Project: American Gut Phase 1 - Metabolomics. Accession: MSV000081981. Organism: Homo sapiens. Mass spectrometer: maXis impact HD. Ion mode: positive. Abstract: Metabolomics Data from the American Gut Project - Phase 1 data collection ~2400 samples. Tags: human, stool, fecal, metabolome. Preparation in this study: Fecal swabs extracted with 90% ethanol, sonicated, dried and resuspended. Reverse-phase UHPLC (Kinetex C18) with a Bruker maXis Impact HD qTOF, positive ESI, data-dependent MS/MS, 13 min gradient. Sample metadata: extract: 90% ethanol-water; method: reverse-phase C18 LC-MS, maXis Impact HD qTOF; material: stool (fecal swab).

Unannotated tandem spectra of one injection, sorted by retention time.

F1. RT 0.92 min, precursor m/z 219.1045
81.030 , 854
84.044 , 390
87.043 , 731
118.940 , 463
128.952 , 463
168.928 , 536
174.060 , 610
183.098 , 731
207.051 , 927
217.103 , 1000

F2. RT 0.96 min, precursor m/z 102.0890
84.958 , 49
85.064 , 140
88.023 , 107
102.090 , 1000

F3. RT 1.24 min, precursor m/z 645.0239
271.859 , 590
272.879 , 641
288.798 , 462
405.993 , 1000
450.988 , 616
456.959 , 564
530.808 , 487
583.190 , 564

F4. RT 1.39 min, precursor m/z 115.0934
74.930 , 333
75.023 , 476
90.944 , 1000
98.059 , 397
108.952 , 444

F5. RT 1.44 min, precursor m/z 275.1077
107.008 , 56
166.975 , 84
231.089 , 120
233.032 , 41
236.941 , 49
259.121 , 66
275.110 , 1000

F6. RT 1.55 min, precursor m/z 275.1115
119.002 , 47
139.008 , 72
171.134 , 44
174.885 , 96
195.915 , 80
197.892 , 63
232.963 , 96
234.897 , 61
234.937 , 52
256.926 , 74
275.111 , 1000

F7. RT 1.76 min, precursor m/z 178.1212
78.995 , 98
116.932 , 101
119.048 , 303
125.035 , 114
125.967 , 62
134.022 , 91
136.917 , 55
138.054 , 68
150.017 , 81
155.968 , 59
178.121 , 1000

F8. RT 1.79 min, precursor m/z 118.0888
89.055 , 84
106.500 , 108
107.948 , 75
118.086 , 1000

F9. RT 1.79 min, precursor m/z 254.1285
87.044 , 257
89.058 , 968
103.037 , 841
121.087 , 270
131.073 , 133
133.084 , 708
151.094 , 75
159.043 , 97
161.063 , 84
180.868 , 71
195.131 , 62
195.909 , 62
207.124 , 480
208.125 , 62
213.920 , 88
217.121 , 94
230.988 , 94
231.932 , 75
235.114 , 143
239.124 , 81
239.152 , 1000
249.866 , 117

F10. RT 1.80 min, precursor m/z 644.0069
211.908 , 74
241.908 , 80
254.925 , 103
257.915 , 90
279.025 , 70
287.978 , 54
397.739 , 54
409.212 , 103
420.714 , 61
455.814 , 183
475.047 , 54
487.043 , 58
517.099 , 67
524.070 , 54
602.022 , 70
640.997 , 141
644.009 , 1000

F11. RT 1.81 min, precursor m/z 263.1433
84.961 , 35
136.932 , 48
147.083 , 54
154.972 , 48
157.054 , 43
162.099 , 43
231.048 , 32
235.841 , 38
260.707 , 26
261.132 , 1000

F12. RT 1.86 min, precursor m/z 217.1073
114.965 , 75
126.972 , 75
130.966 , 72
137.029 , 78
151.931 , 78
175.967 , 111
177.023 , 89
186.933 , 67
188.978 , 56
192.978 , 70
194.982 , 50
195.005 , 97
210.000 , 81
211.019 , 64
217.104 , 1000

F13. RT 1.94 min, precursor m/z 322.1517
112.114 , 218
161.050 , 178
171.135 , 115
206.937 , 109
261.878 , 138
275.009 , 132
277.964 , 155
298.110 , 103
303.142 , 1000
304.142 , 103
307.872 , 121
320.075 , 138
322.153 , 224

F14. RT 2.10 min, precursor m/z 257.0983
81.069 , 32
119.085 , 29
129.054 , 33
144.977 , 27
155.040 , 27
164.887 , 33
167.072 , 23
185.111 , 43
221.204 , 30
233.049 , 37
239.133 , 33
240.225 , 33
240.903 , 40
255.230 , 39
257.099 , 1000

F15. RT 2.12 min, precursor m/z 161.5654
105.068 , 349
106.967 , 349
108.055 , 284
113.036 , 376
115.003 , 183
117.036 , 312
126.043 , 569
126.959 , 229
137.983 , 266
139.053 , 1000
140.055 , 284
141.046 , 211
145.015 , 440
148.055 , 495
152.060 , 165
157.018 , 202

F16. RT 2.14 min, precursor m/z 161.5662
113.036 , 102
119.001 , 100
122.040 , 100
124.990 , 77
126.043 , 462
136.985 , 79
139.051 , 1000
139.984 , 71
143.001 , 102
145.005 , 66
145.024 , 59
145.107 , 41
148.060 , 482
151.838 , 71
152.189 , 54
158.018 , 89

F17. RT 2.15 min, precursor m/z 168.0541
84.958 , 138
104.963 , 36
105.978 , 46
117.029 , 33
120.978 , 32
121.097 , 25
123.043 , 22
126.044 , 76
126.985 , 30
132.977 , 61
134.971 , 28
139.054 , 124
139.975 , 23
143.996 , 98
145.015 , 33
146.007 , 53
146.045 , 80
147.037 , 94
148.056 , 36
155.048 , 36
162.005 , 35
168.054 , 1000

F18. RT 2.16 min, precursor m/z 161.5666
88.024 , 353
104.030 , 269
107.048 , 336
107.084 , 294
117.035 , 690
118.997 , 294
126.042 , 1000
139.050 , 790
139.979 , 168
141.045 , 320
142.996 , 193
145.017 , 269
148.055 , 589

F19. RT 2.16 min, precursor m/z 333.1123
145.019 , 32
156.891 , 53
164.027 , 30
174.072 , 48
186.885 , 51
189.041 , 30
194.064 , 34
221.070 , 48
227.198 , 45
233.057 , 61
233.081 , 43
247.085 , 32
249.079 , 58
251.078 , 56
267.801 , 35
275.111 , 130
291.923 , 50
305.927 , 40
309.092 , 30
312.880 , 32
328.891 , 30
333.114 , 1000

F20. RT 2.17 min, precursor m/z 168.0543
84.958 , 274
85.958 , 74
98.879 , 56
113.035 , 116
117.035 , 140
125.987 , 178
126.042 , 128
133.030 , 56
139.052 , 68
140.044 , 70
141.086 , 46
143.995 , 54
145.013 , 58
159.049 , 46
161.009 , 56
168.053 , 1000

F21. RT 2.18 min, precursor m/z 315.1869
87.043 , 184
89.057 , 158
100.989 , 68
103.037 , 375
103.075 , 72
105.032 , 63
133.084 , 93
162.993 , 65
175.096 , 170
177.116 , 98
180.106 , 68
189.027 , 72
189.874 , 61
210.115 , 93
223.142 , 68
240.996 , 63
251.152 , 245
252.156 , 70
271.056 , 84
279.149 , 128
297.156 , 1000
298.160 , 65

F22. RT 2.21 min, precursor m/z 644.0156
208.910 , 81
285.998 , 68
289.178 , 61
297.062 , 81
351.130 , 74
358.947 , 61
407.031 , 71
407.188 , 118
423.034 , 81
425.015 , 64
483.015 , 68
488.017 , 68
521.997 , 101
528.955 , 81
569.073 , 61
594.586 , 81
599.385 , 74
599.962 , 61
603.023 , 68
640.431 , 88
641.514 , 105
644.014 , 1000

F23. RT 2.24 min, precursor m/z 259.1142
162.956 , 69
189.100 , 72
202.185 , 59
205.117 , 65
218.940 , 131
245.123 , 69
250.058 , 100
259.113 , 1000

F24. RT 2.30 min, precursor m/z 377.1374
99.041 , 488
133.026 , 628
194.911 , 744
212.914 , 419
218.107 , 465
227.199 , 535
231.083 , 558
270.074 , 883
270.918 , 628
275.096 , 767
278.127 , 372
288.015 , 442
316.161 , 488
319.141 , 860
334.126 , 1000
336.874 , 581
338.966 , 837
344.983 , 465
348.996 , 767
371.963 , 442

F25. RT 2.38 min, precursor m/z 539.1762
113.058 , 197
190.946 , 76
213.110 , 76
250.999 , 82
297.053 , 76
310.816 , 76
313.121 , 92
344.168 , 69
363.897 , 89
375.056 , 69
420.219 , 105
429.035 , 72
437.215 , 86
440.243 , 79
453.012 , 82
467.868 , 76
475.201 , 102
479.138 , 72
495.361 , 128
501.592 , 99
503.199 , 72
539.168 , 1000

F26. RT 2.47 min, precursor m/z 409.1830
363.155 , 20
407.188 , 1000
409.184 , 942

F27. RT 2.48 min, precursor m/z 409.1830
349.185 , 106
350.186 , 34
407.188 , 1000
409.184 , 217

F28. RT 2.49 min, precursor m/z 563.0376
221.148 , 25
293.014 , 1000
294.012 , 130
295.011 , 120
301.131 , 21
311.021 , 63
481.256 , 79
482.258 , 29

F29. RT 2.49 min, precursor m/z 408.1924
305.163 , 30
349.184 , 609
350.186 , 92
408.192 , 1000

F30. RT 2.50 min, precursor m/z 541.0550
93.071 , 37
108.043 , 59
156.010 , 448
157.016 , 63
158.019 , 23
159.098 , 35
177.973 , 27
181.086 , 28
185.015 , 23
197.982 , 23
246.111 , 26
271.032 , 1000
272.033 , 111
273.031 , 86
274.031 , 37
284.052 , 31
374.103 , 29
407.974 , 31
412.923 , 22
455.839 , 23
497.066 , 25
520.835 , 40

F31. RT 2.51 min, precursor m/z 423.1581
115.004 , 42
144.994 , 61
169.013 , 51
201.930 , 45
212.973 , 63
251.078 , 54
253.099 , 38
253.996 , 45
268.063 , 92
271.944 , 38
297.990 , 38
303.103 , 38
305.152 , 42
323.139 , 42
343.010 , 44
353.951 , 56
363.158 , 237
371.414 , 47
375.168 , 42
379.424 , 56
421.101 , 57
421.167 , 1000

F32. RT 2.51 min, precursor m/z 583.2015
83.020 , 81
132.099 , 94
159.115 , 71
178.122 , 84
230.026 , 110
271.029 , 143
308.016 , 84
310.022 , 81
312.052 , 75
315.094 , 107
345.004 , 81
367.210 , 88
385.256 , 78
419.138 , 75
451.238 , 94
464.070 , 133
479.902 , 104
494.684 , 101
516.327 , 88
529.905 , 84
533.608 , 133
583.196 , 1000

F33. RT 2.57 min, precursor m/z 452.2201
194.020 , 33
195.101 , 36
196.107 , 36
219.125 , 45
305.157 , 45
308.199 , 41
321.355 , 52
328.749 , 52
333.906 , 56
350.181 , 38
363.155 , 38
370.984 , 41
390.024 , 33
395.199 , 30
400.333 , 58
407.191 , 149
408.196 , 36
409.213 , 31
437.733 , 63
445.418 , 55
450.227 , 50
452.217 , 1000

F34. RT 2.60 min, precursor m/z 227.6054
118.943 , 85
122.943 , 88
126.044 , 77
132.040 , 77
145.019 , 376
148.058 , 82
155.069 , 75
161.064 , 106
163.028 , 361
181.014 , 82
183.039 , 90
183.077 , 1000
184.081 , 103
189.041 , 345
194.986 , 77
204.088 , 95
204.972 , 75
205.038 , 77
205.066 , 106
205.093 , 722
206.089 , 80
207.053 , 428

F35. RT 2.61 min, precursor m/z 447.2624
87.044 , 78
89.058 , 324
103.038 , 399
131.069 , 92
133.085 , 435
147.064 , 78
175.095 , 39
177.114 , 194
191.096 , 89
221.140 , 62
235.114 , 53
236.120 , 35
265.171 , 50
279.145 , 69
327.205 , 37
385.200 , 36
393.168 , 37
393.209 , 214
429.233 , 1000
430.238 , 251
431.235 , 57
447.263 , 54

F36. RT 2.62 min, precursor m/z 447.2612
87.042 , 109
89.058 , 141
103.038 , 477
104.044 , 63
133.085 , 344
134.089 , 43
163.095 , 43
175.091 , 62
177.111 , 103
178.112 , 40
191.089 , 53
207.122 , 64
221.135 , 49
235.116 , 125
239.146 , 42
383.222 , 49
393.211 , 270
411.219 , 48
429.231 , 1000
430.236 , 278
431.239 , 52
447.261 , 126

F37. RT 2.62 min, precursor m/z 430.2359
87.044 , 43
89.058 , 683
90.063 , 30
103.037 , 323
103.076 , 22
107.073 , 27
131.068 , 81
133.086 , 683
147.062 , 28
177.114 , 189
191.092 , 84
221.136 , 47
235.118 , 30
251.146 , 26
265.166 , 48
295.172 , 36
309.193 , 37
323.172 , 23
327.201 , 51
371.221 , 27
415.254 , 1000
416.257 , 184

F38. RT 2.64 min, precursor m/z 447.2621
87.045 , 115
89.057 , 233
103.038 , 606
131.073 , 179
133.084 , 456
134.090 , 102
147.063 , 150
175.098 , 75
177.112 , 140
191.092 , 323
221.130 , 77
235.118 , 125
242.030 , 104
263.152 , 129
323.171 , 150
327.201 , 112
393.210 , 296
411.222 , 104
429.233 , 1000
430.238 , 165
431.258 , 81
447.265 , 137

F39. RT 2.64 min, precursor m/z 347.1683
120.077 , 53
122.988 , 53
136.935 , 83
147.085 , 68
152.000 , 80
163.073 , 45
179.005 , 88
187.140 , 70
188.146 , 65
199.173 , 60
211.059 , 48
231.056 , 53
241.947 , 65
259.938 , 55
271.023 , 80
285.797 , 68
303.133 , 50
311.255 , 80
313.804 , 53
325.036 , 58
345.151 , 143
347.170 , 1000

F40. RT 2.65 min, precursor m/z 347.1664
136.932 , 58
162.050 , 44
169.001 , 61
187.143 , 119
189.093 , 70
217.032 , 56
233.146 , 63
257.032 , 49
265.036 , 61
267.167 , 49
273.955 , 51
277.101 , 56
287.113 , 56
296.065 , 44
312.057 , 126
323.824 , 80
325.066 , 49
329.118 , 51
330.978 , 41
337.144 , 56
345.157 , 148
347.168 , 1000

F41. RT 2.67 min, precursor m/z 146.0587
122.022 , 68
128.046 , 307
128.954 , 55
146.058 , 1000

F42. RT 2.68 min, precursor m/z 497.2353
180.118 , 20
347.144 , 20
495.153 , 20
495.240 , 1000
497.236 , 550

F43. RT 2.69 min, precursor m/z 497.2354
495.240 , 1000
497.235 , 862

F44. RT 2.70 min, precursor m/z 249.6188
139.051 , 127
139.108 , 38
145.019 , 82
161.065 , 243
163.025 , 251
165.912 , 45
174.072 , 89
181.004 , 41
181.039 , 145
183.079 , 181
187.025 , 57
189.043 , 318
191.099 , 34
196.086 , 42
205.091 , 226
207.054 , 476
207.097 , 42
218.095 , 43
227.103 , 1000
228.121 , 46
228.791 , 57
233.067 , 301

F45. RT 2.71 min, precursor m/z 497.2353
437.235 , 88
438.237 , 26
495.241 , 1000
497.236 , 228

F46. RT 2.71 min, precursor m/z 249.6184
124.988 , 124
139.052 , 356
145.019 , 144
149.173 , 191
161.067 , 433
163.027 , 217
165.018 , 165
181.034 , 175
183.081 , 309
189.040 , 392
205.090 , 412
207.054 , 675
216.067 , 150
218.101 , 139
219.077 , 134
220.079 , 227
225.073 , 165
227.104 , 778
229.100 , 129
233.071 , 1000
234.071 , 129
237.057 , 144

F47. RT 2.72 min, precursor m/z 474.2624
87.042 , 35
89.058 , 490
103.037 , 234
131.067 , 52
133.084 , 544
147.066 , 44
175.090 , 25
177.113 , 185
191.089 , 36
221.137 , 59
235.118 , 35
265.167 , 27
309.191 , 22
371.228 , 29
415.254 , 40
459.280 , 1000
460.281 , 142
474.266 , 35

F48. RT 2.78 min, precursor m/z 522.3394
87.042 , 35
89.058 , 465
90.060 , 25
131.068 , 25
133.085 , 569
134.088 , 28
177.112 , 265
178.113 , 21
221.137 , 58
265.163 , 47
309.196 , 30
353.214 , 20
459.284 , 28
503.307 , 1000
504.310 , 261
505.311 , 35
520.333 , 919
522.339 , 49

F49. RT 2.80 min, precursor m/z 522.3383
87.041 , 25
89.058 , 508
133.085 , 488
134.087 , 30
175.095 , 26
177.112 , 204
221.138 , 55
265.164 , 41
309.189 , 35
415.257 , 24
459.277 , 32
503.306 , 1000
504.310 , 241
505.315 , 36
520.332 , 840
522.341 , 43

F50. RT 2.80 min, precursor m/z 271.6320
89.058 , 172
120.045 , 133
139.051 , 245
145.017 , 251
152.058 , 215
156.010 , 157
161.065 , 332
163.025 , 142
183.081 , 212
189.040 , 193
199.112 , 118
207.053 , 550
208.176 , 124
218.097 , 184
227.103 , 254
233.068 , 604
236.080 , 133
248.884 , 82
249.118 , 1000
251.080 , 233
251.117 , 85
259.086 , 136

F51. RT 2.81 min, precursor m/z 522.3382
87.042 , 35
89.058 , 531
131.070 , 34
133.085 , 534
134.087 , 38
177.111 , 254
221.140 , 66
265.169 , 23
309.189 , 35
353.214 , 29
371.226 , 22
415.253 , 21
459.286 , 48
503.307 , 1000
504.308 , 266
505.314 , 60
520.333 , 980
522.344 , 49

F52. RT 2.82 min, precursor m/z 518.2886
87.044 , 122
89.058 , 680
103.037 , 194
107.068 , 30
131.070 , 29
133.085 , 554
134.089 , 47
147.061 , 37
177.110 , 226
178.118 , 44
191.089 , 55
207.120 , 48
221.136 , 140
235.121 , 42
239.144 , 37
265.158 , 63
279.147 , 30
309.197 , 37
459.282 , 64
503.303 , 1000
504.321 , 82
518.284 , 82

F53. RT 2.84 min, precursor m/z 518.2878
89.060 , 605
103.037 , 694
130.066 , 114
132.074 , 178
133.085 , 708
134.089 , 260
175.096 , 253
177.114 , 331
191.089 , 185
198.945 , 100
252.024 , 107
265.164 , 167
309.187 , 171
318.134 , 117
353.212 , 125
386.059 , 117
427.257 , 110
473.311 , 100
474.274 , 110
503.304 , 1000
504.304 , 331
516.203 , 96

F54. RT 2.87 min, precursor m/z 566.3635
87.043 , 24
89.058 , 455
133.085 , 403
134.089 , 27
177.112 , 128
221.138 , 54
265.166 , 32
309.191 , 23
547.332 , 740
548.338 , 178
549.335 , 34
564.359 , 1000
566.365 , 71

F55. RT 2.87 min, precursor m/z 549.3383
87.043 , 60
89.058 , 822
90.061 , 44
131.068 , 56
133.085 , 1000
134.090 , 71
175.097 , 73
177.111 , 557
178.116 , 52
221.139 , 193
239.150 , 26
265.165 , 103
283.175 , 47
309.189 , 79
327.205 , 39
353.221 , 50
371.231 , 23
441.272 , 22
459.280 , 38
503.306 , 54
547.332 , 936
549.342 , 84

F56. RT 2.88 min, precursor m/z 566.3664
87.042 , 34
89.058 , 404
90.062 , 24
131.069 , 27
133.085 , 437
134.087 , 37
177.111 , 150
178.115 , 20
221.139 , 54
265.165 , 30
309.189 , 24
547.333 , 598
548.338 , 136
549.341 , 37
564.359 , 1000
566.361 , 54

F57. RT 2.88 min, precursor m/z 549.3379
87.043 , 92
89.058 , 902
90.062 , 29
131.071 , 29
133.085 , 1000
134.089 , 74
175.098 , 71
177.112 , 470
178.116 , 41
219.123 , 36
221.138 , 183
265.165 , 88
266.165 , 25
309.191 , 74
327.202 , 35
353.221 , 36
397.242 , 30
415.256 , 31
459.277 , 56
503.306 , 87
504.308 , 30
547.333 , 987

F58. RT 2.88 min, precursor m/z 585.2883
525.293 , 35
583.294 , 1000
585.288 , 694

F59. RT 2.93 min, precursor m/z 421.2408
79.054 , 148
117.993 , 79
120.073 , 82
128.934 , 69
159.064 , 107
193.993 , 50
206.081 , 72
209.094 , 148
262.138 , 69
275.155 , 63
300.955 , 53
312.109 , 53
327.008 , 63
331.211 , 126
377.021 , 116
383.053 , 72
396.022 , 101
419.011 , 66
419.193 , 66
419.229 , 283
419.276 , 135
421.241 , 1000

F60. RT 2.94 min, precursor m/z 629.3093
105.042 , 22
217.787 , 25
218.101 , 22
263.090 , 20
316.991 , 23
326.140 , 19
337.844 , 19
359.177 , 26
376.970 , 19
410.153 , 21
425.194 , 19
459.464 , 22
462.991 , 26
464.250 , 19
473.031 , 24
530.748 , 22
539.293 , 26
583.216 , 24
583.294 , 20
627.211 , 19
627.324 , 567
629.315 , 1000

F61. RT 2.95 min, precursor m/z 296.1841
80.052 , 133
87.043 , 81
88.045 , 50
89.058 , 1000
102.067 , 287
117.083 , 55
124.081 , 399
133.084 , 760
146.094 , 163
155.099 , 237
175.102 , 54
176.927 , 43
177.112 , 612
178.119 , 81
185.093 , 55
190.111 , 59
199.130 , 139
210.066 , 52
221.137 , 74
253.148 , 44
269.161 , 46
278.123 , 46

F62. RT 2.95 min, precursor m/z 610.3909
87.043 , 24
89.058 , 346
133.085 , 273
177.112 , 130
221.136 , 44
591.360 , 453
592.362 , 141
593.361 , 28
608.385 , 1000
610.390 , 51

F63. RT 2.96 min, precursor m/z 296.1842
80.053 , 200
86.949 , 51
89.059 , 1000
102.066 , 217
107.066 , 77
111.069 , 71
123.043 , 49
123.117 , 43
133.083 , 757
134.090 , 142
155.097 , 132
164.146 , 97
177.111 , 206
179.124 , 49
197.981 , 81
199.125 , 83
221.140 , 40
239.144 , 73
259.130 , 40
294.215 , 55
